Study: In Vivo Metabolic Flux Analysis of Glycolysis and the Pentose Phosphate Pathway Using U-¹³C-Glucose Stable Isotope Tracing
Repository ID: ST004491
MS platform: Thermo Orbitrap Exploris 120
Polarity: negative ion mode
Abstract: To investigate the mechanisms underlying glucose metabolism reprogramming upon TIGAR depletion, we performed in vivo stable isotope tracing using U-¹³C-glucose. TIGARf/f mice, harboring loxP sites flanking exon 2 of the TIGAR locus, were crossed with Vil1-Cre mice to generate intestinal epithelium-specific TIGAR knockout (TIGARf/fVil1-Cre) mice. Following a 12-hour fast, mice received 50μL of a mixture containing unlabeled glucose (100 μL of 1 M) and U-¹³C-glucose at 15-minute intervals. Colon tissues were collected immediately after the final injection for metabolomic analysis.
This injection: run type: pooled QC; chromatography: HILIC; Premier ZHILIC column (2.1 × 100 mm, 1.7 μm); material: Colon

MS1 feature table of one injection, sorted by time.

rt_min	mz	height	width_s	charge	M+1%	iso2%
2.14	114.9493	7.9e4	3	-	-	-
2.14	147.0452	7.8e4	4	-	-	-
2.14	118.9327	4.5e4	2	-	-	-
2.15	80.0016	1.5e5	3	-	-	-
2.15	88.0404	1.3e5	2	-	-	-
2.15	119.0170	9.5e4	12	-	-	-
2.15	104.0128	7.7e4	3	-	-	-
2.15	101.0244	7.1e4	3	-	-	-
2.15	136.0265	6.3e4	3	1	6	-
2.15	108.0315	4.8e4	5	-	-	-
2.16	73.0295	3.1e5	13	-	-	-
2.16	71.0138	2.7e5	8	-	-	-
2.16	80.9168	4.4e4	6	-	-	-
2.16	135.8948	4.3e4	12	1	7	-
2.16	78.9189	3.9e4	8	-	-	-
2.17	94.9807	7.4e4	10	-	-	-
2.18	84.9907	1.7e5	9	-	-	-
2.18	136.8917	1.2e5	12	-	-	-
2.18	104.0128	8.0e4	5	-	-	-
2.18	114.9493	7.9e4	3	-	-	-
2.19	142.0509	9.5e4	2	-	-	-
2.19	130.0873	7.6e4	5	-	-	-
2.19	142.9249	3.0e4	12	-	-	-
2.20	122.9757	2.1e5	5	1	3	5
2.20	85.0295	1.7e5	3	-	-	-
2.20	137.9867	6.2e4	12	-	-	-
2.21	127.0400	2.4e5	2	-	-	-
2.21	88.0404	1.4e5	5	-	-	-
2.21	142.9922	5.0e4	2	-	-	-
2.21	144.0020	2.8e4	2	-	-	-
2.22	142.0510	2.1e5	2	1	6	-
2.22	115.0401	1.9e5	3	1	5	-
2.22	100.0404	9.7e4	2	-	-	-
2.22	98.0611	3.7e4	3	-	-	-
2.22	97.0295	3.3e4	2	-	-	-
2.22	78.9859	3.3e4	2	-	-	-
2.22	70.0298	2.6e4	4	-	-	-
2.22	98.0248	1.7e5	9	1	7	15
2.22	109.0295	9.3e4	2	-	-	-
2.22	83.0502	7.1e4	7	1	9	-
2.23	85.0295	3.2e5	2	-	-	-
2.23	101.0244	1.6e5	5	1	7	4
2.23	145.0980	3.6e4	6	-	-	-
2.24	81.0345	5.4e4	4	-	-	-
2.25	126.0308	6.9e4	10	1	9	-
2.25	101.0608	6.5e4	5	-	-	-
2.27	121.0156	2.4e5	3	-	-	-
2.27	112.0152	1.1e5	6	-	-	-
2.27	92.0128	1.0e5	8	1	9	23
2.27	153.0304	6.2e4	4	-	-	-
2.27	122.0231	4.1e4	6	-	-	-
2.28	80.0016	3.1e5	5	1	4	-
2.28	135.0423	3.0e5	2	-	-	-
2.28	84.9906	2.7e5	3	-	-	-
2.28	134.0472	2.4e5	13	-	-	-
2.28	145.0267	2.0e5	9	-	-	-
2.28	131.0844	1.8e5	3	-	-	-
2.28	109.0155	1.6e5	4	-	-	-
2.28	136.0264	1.2e5	10	-	-	-
2.28	123.0185	9.4e4	6	-	-	-
2.28	92.0254	6.9e4	7	-	-	-
2.28	106.0284	6.8e4	6	-	-	-
2.28	122.0346	6.2e4	5	-	-	-
2.28	84.0818	4.7e4	3	-	-	-
2.28	157.0391	3.8e4	6	-	-	-
2.28	111.0312	2.5e4	10	-	-	-
2.28	96.0203	2.8e5	6	1	5	-
2.28	121.0156	2.3e5	8	-	-	-
2.28	118.0159	2.2e5	5	-	-	-
2.28	104.0128	1.7e5	6	1	6	8
2.28	119.0237	1.5e5	6	-	-	-
2.28	79.0175	1.1e5	5	-	-	-
2.28	112.9993	8.3e4	11	-	-	-
2.28	82.0285	6.4e4	8	-	-	-
2.28	103.0176	3.9e4	10	-	-	-
2.29	85.0043	3.3e5	5	-	-	-
2.29	87.0087	1.9e5	3	-	-	-
2.29	117.9286	1.8e5	2	-	-	-
2.29	129.0195	1.5e5	3	-	-	-
2.29	98.0247	1.5e5	2	-	-	-
2.29	113.0243	6.8e4	4	-	-	-
2.29	116.0717	6.3e4	4	-	-	-
2.29	147.0664	4.0e4	4	-	-	-
2.29	100.0039	3.9e4	2	-	-	-
2.30	122.9757	3.0e5	2	-	-	-
2.30	137.0356	2.8e5	8	1	8	-
2.30	134.0472	2.5e5	13	-	-	-
2.30	112.9856	2.2e5	2	-	-	-
2.30	114.9341	1.0e5	2	-	-	-
2.30	128.0353	7.9e4	14	-	-	-
2.30	102.0196	7.0e4	8	-	-	-
2.30	124.9879	3.5e4	5	-	-	-
2.30	88.0403	1.5e5	6	-	-	-
2.30	99.0087	1.2e5	2	1	7	-
2.30	98.9490	1.0e5	2	-	-	-
2.30	93.0458	1.0e5	5	-	-	-
2.30	115.0037	4.9e4	7	-	-	-
2.31	144.0310	2.0e5	6	-	-	-
2.31	111.0563	7.4e4	1	-	-	-
2.31	133.0141	6.5e4	6	-	-	-
2.32	112.0153	1.1e5	8	-	-	-
2.32	124.0073	1.0e5	4	-	-	-
2.32	70.0298	8.5e4	3	-	-	-
2.32	81.0345	7.1e4	2	-	-	-
2.32	114.9493	6.5e4	3	-	-	-
2.32	134.8945	5.8e4	2	-	-	-
2.32	118.9325	3.4e4	2	-	-	-
2.32	94.9807	1.3e5	3	-	-	-
2.32	83.0502	1.3e5	1	1	7	-
2.33	101.0244	2.4e5	3	1	5	-
2.33	84.9906	1.8e5	4	-	-	-
2.33	109.0295	1.6e5	3	-	-	-
2.33	99.0087	1.5e5	5	-	-	-
2.33	99.0451	1.2e5	3	1	8	-
2.33	111.0087	1.1e5	4	-	-	-
2.33	104.0133	9.8e4	2	-	-	-
2.33	140.9863	7.8e4	7	-	-	-
2.33	87.0034	6.2e4	6	-	-	-
2.33	78.9188	5.8e4	6	-	-	-
2.33	143.0462	5.4e4	3	-	-	-
2.33	80.9168	5.3e4	5	-	-	-
2.33	115.0149	4.3e4	3	-	-	-
2.33	97.0295	3.9e4	5	-	-	-
2.33	145.0507	3.4e4	6	-	-	-
2.34	155.0462	2.6e5	3	1	6	-
2.34	83.0138	1.5e5	7	1	7	-
2.34	98.0247	1.2e5	12	-	-	-
2.34	99.9257	1.1e5	4	-	-	-
2.34	74.0248	1.1e5	5	-	-	-
2.34	81.0346	9.0e4	2	1	5	6
2.34	145.0142	6.3e4	7	-	-	-
2.34	72.0172	4.3e4	4	-	-	-
2.34	159.0298	4.0e4	3	-	-	-
2.34	106.9185	3.5e4	3	-	-	-
2.34	136.9913	3.2e4	7	-	-	-
2.34	151.0262	3.1e4	7	-	-	-
2.35	83.0502	1.3e5	3	1	8	-
2.35	98.9490	1.2e5	2	-	-	-
2.35	148.0073	5.2e4	4	-	-	-
2.35	116.9229	4.2e4	5	-	-	-
2.35	101.0244	2.3e5	3	-	-	-
2.35	126.9050	1.8e5	19	-	-	-
2.35	118.9269	1.7e5	4	-	-	-
2.35	87.0087	1.5e5	5	1	5	-
2.35	124.0074	1.1e5	12	-	-	-
2.35	112.0404	8.4e4	2	-	-	-
2.35	133.0506	5.9e4	5	-	-	-
2.35	112.9880	4.1e4	5	-	-	-
2.35	135.9709	3.8e4	21	-	-	-
2.35	144.0455	2.8e4	11	-	-	-
2.36	129.0193	1.5e5	6	-	-	-
2.36	137.9866	9.9e4	7	-	-	-
2.36	147.0298	8.2e4	8	-	-	-
2.36	102.0196	6.2e4	2	-	-	-
2.36	80.9651	4.2e4	7	-	-	-
2.36	100.9461	4.1e4	7	-	-	-
2.36	122.0346	3.3e4	2	-	-	-
2.36	138.9875	2.7e4	15	-	-	-
2.36	139.0071	2.6e4	7	-	-	-
2.37	94.9806	3.3e5	3	-	-	-
2.37	96.0203	1.9e5	9	-	-	-
2.37	76.9700	1.8e5	2	-	-	-
2.37	111.0088	1.1e5	4	-	-	-
2.37	116.9329	5.2e4	6	-	-	-
2.37	116.9339	4.7e4	6	-	-	-
2.37	146.9659	4.1e4	5	-	-	-
2.37	122.0248	3.6e4	3	-	-	-
2.38	112.0404	1.5e5	2	1	8	-
2.38	110.0360	5.4e4	3	-	-	-
2.38	98.9490	1.3e5	4	-	-	-
2.38	125.8746	5.5e4	4	-	-	-
2.38	79.9573	5.2e4	7	-	-	-
2.38	115.9207	3.0e4	7	-	-	-
2.39	87.0034	6.4e4	8	-	-	-
2.39	148.9212	3.2e4	4	-	-	-
2.39	149.9191	2.7e4	5	-	-	-
2.41	88.0404	1.5e5	7	-	-	-
2.42	157.0362	6.6e4	1	-	-	-
2.43	100.9336	6.4e4	8	-	-	-
2.44	117.0557	1.4e5	3	1	7	-
2.44	87.0451	1.2e5	3	1	5	-
2.45	74.0247	7.4e4	10	-	-	-
2.45	126.0309	6.3e4	8	-	-	-
2.45	100.9877	5.6e4	2	-	-	-
2.45	128.0717	4.3e4	3	-	-	-
2.45	122.0345	3.1e4	4	-	-	-
2.46	114.9341	3.1e5	13	-	-	-
2.46	84.9906	2.0e5	7	-	-	-
2.46	100.9336	1.3e5	3	-	-	-
2.46	99.9257	1.3e5	5	-	-	-
2.46	115.9207	1.3e5	4	-	-	-
2.46	131.0844	6.0e4	3	-	-	-
2.46	79.9573	5.9e4	7	-	-	-
2.47	140.0101	2.6e5	3	-	-	-
2.47	121.0156	2.0e5	3	-	-	-
2.47	73.0295	1.9e5	4	-	-	-
2.47	120.0125	1.8e5	3	-	-	-
2.47	131.0713	1.7e5	4	1	8	-
2.47	98.9490	1.3e5	3	-	-	-
2.47	87.0087	9.3e4	2	-	-	-
2.47	80.9168	4.5e4	11	-	-	-
2.47	158.0338	3.9e4	3	-	-	-
2.47	100.9880	2.8e5	2	1	3	-
2.47	135.0424	2.5e5	8	-	-	-
2.47	80.0016	2.4e5	7	-	-	-
2.47	96.0203	2.4e5	3	-	-	-
2.47	118.0159	1.6e5	3	-	-	-
2.47	127.9989	1.3e5	2	1	8	5
2.47	109.0156	1.2e5	7	-	-	-
2.47	119.0170	1.0e5	7	-	-	-
2.47	112.0152	1.0e5	5	1	4	-
2.47	136.0264	9.3e4	5	-	-	-
2.47	145.0507	6.2e4	3	-	-	-
2.47	106.0285	4.8e4	5	-	-	-
2.48	104.0128	1.2e5	5	-	-	-
2.48	112.9993	6.9e4	12	-	-	-
2.48	122.0346	4.3e4	2	-	-	-
2.49	121.0158	1.8e5	2	-	-	-
2.49	155.0098	1.7e5	3	1	6	-
2.49	114.9493	7.4e4	8	-	-	-
2.49	116.0717	5.8e4	8	-	-	-
2.49	72.0172	3.7e4	3	-	-	-
2.49	84.9907	2.0e5	4	-	-	-
2.49	132.9002	2.8e4	8	-	-	-
2.51	73.0295	1.6e5	3	-	-	-
2.51	98.9490	1.2e5	2	-	-	-
2.52	121.0157	1.3e5	3	-	-	-
2.52	104.0128	7.8e4	2	-	-	-
2.52	135.8948	5.9e4	11	-	-	-
2.52	93.0458	5.0e4	7	-	-	-
2.52	88.0404	1.6e5	10	-	-	-
2.52	126.0309	6.1e4	2	-	-	-
2.52	87.0036	6.0e4	2	-	-	-
2.52	156.9445	4.3e4	20	-	-	-
2.53	134.0472	2.3e5	5	-	-	-
2.53	85.0295	1.5e5	3	-	-	-
2.53	116.0717	6.0e4	5	-	-	-
2.53	100.9461	4.5e4	9	-	-	-
2.54	136.8916	1.6e5	10	-	-	-
2.54	98.9490	1.3e5	5	-	-	-
2.54	132.9001	2.9e4	5	-	-	-
2.55	126.0309	6.1e4	3	-	-	-
2.55	86.0328	2.5e4	2	-	-	-
2.55	99.0087	1.4e5	3	-	-	-
2.55	156.9908	5.8e4	48	-	-	-
2.56	73.0295	1.8e5	2	-	-	-
2.56	148.0629	2.7e4	4	-	-	-
2.58	143.0462	6.3e4	4	-	-	-
2.58	125.0357	2.9e4	4	-	-	-
2.58	128.0717	2.8e4	4	-	-	-
2.59	122.9757	2.1e5	5	-	-	-
2.59	80.0015	1.3e5	2	-	-	-
2.59	119.0174	8.5e4	2	-	-	-
2.59	142.0202	3.1e4	50	-	-	-
2.60	115.0513	3.8e4	4	-	-	-
2.61	71.0138	2.3e5	2	-	-	-
2.61	101.0244	1.2e5	6	-	-	-
2.61	130.0227	9.3e4	7	-	-	-
2.61	101.0608	8.6e4	8	1	6	-
2.61	130.0509	3.3e4	3	-	-	-
2.61	80.9651	9.8e4	2	-	-	-
2.61	157.0870	2.9e4	5	-	-	-
2.62	73.0295	2.0e5	9	-	-	-
2.62	127.0400	8.3e4	4	1	7	-
2.63	121.0156	2.7e5	4	-	-	-
2.63	134.0472	2.5e5	5	-	-	-
2.63	74.0247	9.1e4	7	-	-	-
2.63	94.0046	2.9e4	8	-	-	-
2.63	149.9866	2.8e4	4	-	-	-
2.64	92.0253	7.7e4	4	-	-	-
2.64	79.9556	7.7e4	3	-	-	-
2.64	122.0345	6.8e4	5	-	-	-
2.64	93.9730	3.3e4	3	-	-	-
2.64	110.0360	2.7e4	21	-	-	-
2.64	84.9906	3.0e5	6	-	-	-
2.64	145.0269	2.6e5	6	1	5	-
2.64	104.0128	1.9e5	3	-	-	-
2.64	109.0155	1.8e5	5	-	-	-
2.64	112.9856	1.7e5	4	-	-	-
2.64	80.9651	1.6e5	3	-	-	-
2.64	112.0152	1.4e5	4	-	-	-
2.64	92.0128	1.2e5	5	-	-	-
2.64	79.0175	1.1e5	5	-	-	-
2.64	102.0560	1.0e5	4	-	-	-
2.64	119.0361	5.3e4	8	-	-	-
2.64	133.0506	4.0e4	9	-	-	-
2.64	142.0159	3.1e4	5	-	-	-
2.64	82.0172	3.1e4	6	-	-	-
2.64	132.8679	2.6e4	13	-	-	-
2.64	81.9532	2.6e4	3	-	-	-
2.65	118.0159	2.4e5	3	-	-	-
2.65	134.0108	9.8e4	5	-	-	-
2.65	123.0186	9.7e4	4	-	-	-
2.65	83.0124	2.6e4	6	-	-	-
2.66	111.0200	1.9e5	19	-	-	-
2.66	71.0138	1.6e5	3	-	-	-
2.66	136.0265	1.3e5	6	-	-	-
2.66	143.9157	3.5e4	21	-	-	-
2.66	78.9590	3.2e4	30	-	-	-
2.67	121.0156	2.8e5	5	-	-	-
2.67	126.9049	9.0e4	2	-	-	-
2.68	112.9992	1.1e5	5	-	-	-
2.68	116.0716	7.1e4	6	-	-	-
2.68	117.9286	2.8e5	3	-	-	-
2.68	101.0244	1.2e5	4	-	-	-
2.68	99.0087	1.0e5	6	1	5	-
2.68	100.9336	9.7e4	4	-	-	-
2.68	98.9490	9.5e4	3	-	-	-
2.68	114.9493	6.6e4	7	-	-	-
2.68	87.0087	6.0e4	9	-	-	-
2.69	100.0404	1.2e5	4	-	-	-
2.69	126.0309	7.2e4	7	-	-	-
2.69	111.0088	5.3e4	13	-	-	-
2.70	71.0138	2.3e5	3	-	-	-
2.70	136.8917	1.7e5	3	-	-	-
2.70	115.9207	9.0e4	3	-	-	-
2.70	118.9269	7.3e4	3	-	-	-
2.70	137.0245	4.9e4	3	-	-	-
2.70	101.0244	1.9e5	4	1	5	-
2.70	137.9867	8.9e4	6	1	17	-
2.70	87.0034	6.3e4	10	-	-	-
2.70	122.0346	4.2e4	2	-	-	-
2.71	147.0662	6.1e4	3	1	7	-
2.72	73.0295	1.8e5	3	-	-	-
2.72	88.0405	1.7e5	3	-	-	-
2.72	98.9490	1.3e5	3	-	-	-
2.72	135.8947	6.5e4	4	1	8	35
2.72	113.0244	5.6e4	4	-	-	-
2.72	78.9188	4.7e4	4	-	-	-
2.72	131.0349	4.0e4	3	-	-	-
2.72	100.9460	4.0e4	6	-	-	-
2.73	122.9757	2.6e5	6	-	-	-
2.73	96.0203	2.1e5	3	-	-	-
2.73	80.9168	6.7e4	4	-	-	-
2.73	119.0170	9.2e4	3	-	-	-
2.73	135.0452	7.4e4	5	1	11	-
2.73	156.9446	4.4e4	6	-	-	-
2.73	132.9002	2.9e4	6	-	-	-
2.74	114.9341	1.8e5	3	-	-	-
2.74	126.9050	1.5e5	6	-	-	-
2.74	118.9269	9.2e4	4	-	-	-
2.75	87.0199	2.9e4	2	-	-	-
2.76	146.9660	2.8e4	4	-	-	-
2.78	122.0233	5.2e4	9	-	-	-
2.78	111.0313	4.8e4	6	-	-	-
2.78	121.0393	4.0e4	8	-	-	-
2.78	145.0268	3.0e5	8	-	-	-
2.78	115.9207	2.4e5	4	-	-	-
2.78	119.0237	2.3e5	9	-	-	-
2.78	112.0152	1.7e5	11	-	-	-
2.78	108.0315	1.3e5	9	-	-	-
2.78	106.0285	9.7e4	9	-	-	-
2.78	130.0285	6.5e4	4	-	-	-
2.78	148.0502	5.8e4	6	-	-	-
2.78	146.9830	5.2e4	6	-	-	-
2.79	144.0315	2.3e5	9	-	-	-
2.79	72.9931	1.0e5	4	-	-	-
2.79	157.0394	5.7e4	8	-	-	-
2.79	146.0822	4.0e4	3	-	-	-
2.80	126.0309	9.8e4	9	-	-	-
2.80	149.0343	7.6e4	9	-	-	-
2.80	142.0159	4.1e4	5	-	-	-
2.80	159.0424	3.6e4	9	-	-	-
2.80	156.0190	3.2e4	7	-	-	-
2.80	100.9336	3.2e5	4	-	-	-
2.80	134.0472	2.7e5	10	-	-	-
2.80	99.9258	1.6e5	10	-	-	-
2.80	107.0237	1.1e5	9	-	-	-
2.80	134.0346	8.2e4	7	-	-	-
2.80	107.0125	6.2e4	9	-	-	-
2.81	117.0207	2.9e5	9	-	-	-
2.81	109.0156	2.3e5	9	-	-	-
2.81	82.0284	1.2e5	8	-	-	-
2.81	133.0394	6.6e4	9	-	-	-
2.81	83.0135	4.6e4	4	-	-	-
2.81	158.0347	3.6e4	5	-	-	-
2.81	147.0425	3.4e4	5	-	-	-
2.82	118.0159	3.0e5	5	-	-	-
2.82	104.0128	2.3e5	10	-	-	-
2.82	136.0264	1.7e5	9	-	-	-
2.82	79.0176	1.5e5	8	-	-	-
2.82	147.0186	1.4e5	6	-	-	-
2.82	114.0245	8.9e4	5	-	-	-
2.82	135.0271	7.8e4	3	-	-	-
2.82	137.0105	4.9e4	5	-	-	-
2.82	146.0346	2.9e5	9	1	8	-
2.82	134.0108	1.5e5	9	-	-	-
2.82	123.0186	1.4e5	9	-	-	-
2.82	145.0393	6.3e4	5	-	-	-
2.82	134.0234	6.1e4	5	-	-	-
2.82	82.0172	4.1e4	2	-	-	-
2.83	112.9856	1.7e5	13	-	-	-
2.83	112.9993	1.5e5	9	-	-	-
2.83	131.0238	5.2e4	9	-	-	-
2.83	140.9862	5.1e4	3	-	-	-
2.83	132.8678	2.8e4	10	-	-	-
2.83	94.0162	2.7e4	2	-	-	-
2.84	129.0193	2.9e5	6	-	-	-
2.84	133.0142	8.4e4	7	-	-	-
2.84	116.0717	7.8e4	11	-	-	-
